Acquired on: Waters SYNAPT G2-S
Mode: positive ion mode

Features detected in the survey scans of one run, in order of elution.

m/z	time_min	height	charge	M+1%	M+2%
236.201	19.41	5.6e2	-	-	-
323.215	19.41	4.8e2	-	-	-
165.138	19.41	4.7e2	-	-	-
849.770	19.41	4.6e2	-	-	-
222.170	19.41	4.3e2	-	-	-
208.032	19.41	3.7e2	-	-	-
176.107	19.49	1.2e3	-	-	-
325.328	19.49	7.0e2	-	-	-
556.439	19.49	6.9e2	-	-	-
162.091	19.49	5.6e2	-	-	-
834.750	19.49	5.3e2	-	-	-
685.438	19.49	4.9e2	-	-	-
380.290	19.49	4.7e2	-	-	-
335.340	19.49	3.3e2	-	-	-
250.190	19.55	1.0e3	-	-	-
468.579	19.55	7.1e2	-	-	-
551.499	19.55	7.0e2	-	-	-
843.677	19.55	6.3e2	-	-	-
153.091	19.55	5.6e2	-	-	-
776.570	19.55	5.1e2	-	-	-
441.319	19.55	5.1e2	-	-	-
292.190	19.55	4.6e2	-	-	-
282.279	19.55	4.5e2	-	-	-
829.672	19.55	4.3e2	-	-	-
252.195	19.55	4.2e2	-	-	-
182.190	19.63	1.1e3	-	-	-
459.277	19.63	7.1e2	-	-	-
621.392	19.63	6.9e2	-	-	-
816.640	19.63	6.5e2	-	-	-
781.160	19.63	6.3e2	-	-	-
523.598	19.63	6.2e2	-	-	-
746.557	19.63	4.5e2	-	-	-
482.402	19.63	3.8e2	-	-	-
351.140	19.63	3.6e2	-	-	-
710.195	19.69	8.5e2	-	-	-
347.313	19.69	7.4e2	-	-	-
526.428	19.69	6.0e2	-	-	-
668.610	19.69	5.3e2	-	-	-
570.454	19.69	5.3e2	-	-	-
285.289	19.69	5.3e2	-	-	-
825.769	19.69	3.7e2	-	-	-
600.464	19.77	7.2e2	-	-	-
349.328	19.77	6.1e2	-	-	-
632.111	19.77	5.6e2	-	-	-
649.426	19.77	4.8e2	-	-	-
590.421	19.77	4.5e2	-	-	-
813.619	19.77	4.5e2	-	-	-
411.371	19.77	3.6e2	-	-	-
509.427	19.77	3.5e2	-	-	-
143.118	19.77	3.4e2	-	-	-
184.181	19.83	1.3e3	-	-	-
746.546	19.83	4.8e2	-	-	-
570.594	19.83	4.3e2	-	-	-
284.294	19.83	4.2e2	-	-	-
369.348	19.83	3.6e2	-	-	-
305.151	19.89	1.0e3	-	-	-
252.207	19.89	5.6e2	-	-	-
457.300	19.89	5.1e2	-	-	-
270.217	19.89	4.7e2	-	-	-
393.209	19.89	4.1e2	-	-	-
283.262	19.97	9.7e2	-	-	-
354.285	19.97	6.0e2	-	-	-
815.637	19.97	5.8e2	-	-	-
549.484	19.97	5.4e2	-	-	-
456.600	19.97	4.5e2	-	-	-
196.170	19.97	3.6e2	-	-	-
835.585	19.97	3.5e2	-	-	-
280.190	20.02	8.1e2	-	-	-
184.169	20.02	5.9e2	-	-	-
366.163	20.02	5.4e2	-	-	-
635.405	20.02	5.2e2	-	-	-
402.353	20.10	9.0e2	-	-	-
193.145	20.10	8.4e2	-	-	-
322.713	20.10	8.4e2	-	-	-
489.315	20.10	7.9e2	-	-	-
585.284	20.10	7.2e2	-	-	-
452.605	20.10	6.8e2	-	-	-
633.109	20.10	5.0e2	-	-	-
379.192	20.10	5.0e2	-	-	-
740.463	20.10	4.8e2	-	-	-
490.054	20.10	4.8e2	-	-	-
516.541	20.10	4.8e2	-	-	-
402.407	20.10	4.2e2	-	-	-
477.303	20.10	3.9e2	-	-	-
577.515	20.10	3.4e2	-	-	-
792.667	20.16	6.6e2	-	-	-
454.602	20.16	6.6e2	-	-	-
334.693	20.16	5.4e2	-	-	-
788.613	20.16	4.7e2	-	-	-
703.502	20.16	4.7e2	-	-	-
246.124	20.16	4.3e2	-	-	-
305.186	20.16	4.2e2	-	-	-
428.371	20.16	4.0e2	-	-	-
628.492	20.16	3.6e2	-	-	-
331.150	20.16	2.9e2	-	-	-
182.173	20.24	7.8e2	-	-	-
782.142	20.24	6.2e2	-	-	-
193.169	20.24	5.7e2	-	-	-
546.400	20.24	4.1e2	-	-	-
703.414	20.24	4.1e2	-	-	-
614.480	20.24	4.1e2	-	-	-
441.322	20.24	3.9e2	-	-	-
483.222	20.24	3.4e2	-	-	-
170.129	20.30	1.3e3	-	-	-
213.240	20.30	4.6e2	-	-	-
829.659	20.30	3.8e2	-	-	-
129.102	20.36	9.1e2	-	-	-
318.718	20.36	7.1e2	-	-	-
244.787	20.36	5.8e2	-	-	-
547.355	20.36	5.0e2	-	-	-
664.444	20.44	7.1e2	-	-	-
340.393	20.44	7.0e2	-	-	-
547.363	20.44	6.6e2	-	-	-
497.596	20.44	5.4e2	-	-	-
564.604	20.44	5.0e2	-	-	-
370.385	20.44	4.7e2	-	-	-
665.464	20.44	4.4e2	-	-	-
391.340	20.44	3.9e2	-	-	-
472.574	20.44	3.7e2	-	-	-
344.298	20.44	3.6e2	-	-	-
709.448	20.50	6.8e2	-	-	-
262.757	20.50	6.6e2	-	-	-
454.213	20.50	5.2e2	-	-	-
211.180	20.50	5.0e2	-	-	-
285.290	20.50	4.8e2	-	-	-
702.414	20.50	4.5e2	-	-	-
693.437	20.50	4.3e2	-	-	-
104.107	20.50	4.2e2	-	-	-
459.279	20.58	8.5e2	-	-	-
629.316	20.58	6.7e2	-	-	-
213.847	20.58	5.2e2	-	-	-
304.742	20.58	5.1e2	-	-	-
389.252	20.58	3.2e2	-	-	-
473.320	20.58	2.8e2	-	-	-
198.184	20.58	2.7e2	-	-	-
266.195	20.64	7.8e2	-	-	-
470.577	20.64	6.8e2	-	-	-
685.436	20.64	4.5e2	-	-	-
267.209	20.64	3.7e2	-	-	-
320.716	20.72	9.3e2	-	-	-
336.689	20.72	7.3e2	-	-	-
175.144	20.72	7.2e2	-	-	-
608.390	20.72	4.6e2	-	-	-
479.624	20.72	4.2e2	-	-	-
737.477	20.72	4.0e2	-	-	-
174.090	20.72	3.5e2	-	-	-
541.261	20.78	1.4e3	-	-	-
723.519	20.78	8.8e2	-	-	-
405.224	20.78	5.9e2	-	-	-
679.433	20.78	4.7e2	-	-	-
644.491	20.78	4.0e2	-	-	-
836.245	20.84	8.6e2	-	-	-
750.556	20.84	8.4e2	-	-	-
753.232	20.84	7.6e2	-	-	-
585.280	20.84	7.0e2	-	-	-
210.155	20.84	6.9e2	-	-	-
689.443	20.84	5.2e2	-	-	-
566.622	20.84	4.9e2	-	-	-
793.667	20.84	4.9e2	-	-	-
764.209	20.84	3.1e2	-	-	-
366.159	20.92	8.7e2	-	-	-
707.138	20.92	7.6e2	-	-	-
246.784	20.92	6.6e2	-	-	-
577.360	20.92	6.0e2	-	-	-
591.386	20.92	5.9e2	-	-	-
236.164	20.92	5.1e2	-	-	-
128.118	20.92	4.3e2	-	-	-
621.400	20.98	6.1e2	-	-	-
611.353	20.98	4.9e2	-	-	-
782.138	20.98	4.3e2	-	-	-
264.755	20.98	4.0e2	-	-	-
287.779	20.98	3.1e2	-	-	-
527.243	21.06	6.9e2	-	-	-
476.307	21.06	5.6e2	-	-	-
570.593	21.06	5.5e2	-	-	-
367.154	21.06	5.4e2	-	-	-
794.716	21.06	4.0e2	-	-	-
315.179	21.06	3.3e2	-	-	-
752.218	21.12	8.6e2	-	-	-
843.684	21.12	7.7e2	-	-	-
693.180	21.12	6.4e2	-	-	-
805.418	21.12	5.8e2	-	-	-
374.335	21.12	5.4e2	-	-	-
801.629	21.12	5.3e2	-	-	-
811.590	21.12	4.8e2	-	-	-
571.270	21.12	4.5e2	-	-	-
335.340	21.12	4.2e2	-	-	-
332.211	21.12	3.1e2	-	-	-
149.096	21.12	3.0e2	-	-	-
585.284	21.20	1.0e3	-	-	-
280.190	21.20	6.7e2	-	-	-
393.208	21.20	5.4e2	-	-	-
340.393	21.20	4.5e2	-	-	-
789.645	21.20	3.6e2	-	-	-
846.697	21.26	5.6e2	-	-	-
256.263	21.26	4.3e2	-	-	-
520.135	21.26	4.2e2	-	-	-
210.183	21.32	1.1e3	-	-	-
252.204	21.32	5.7e2	-	-	-
116.891	21.32	5.0e2	-	-	-
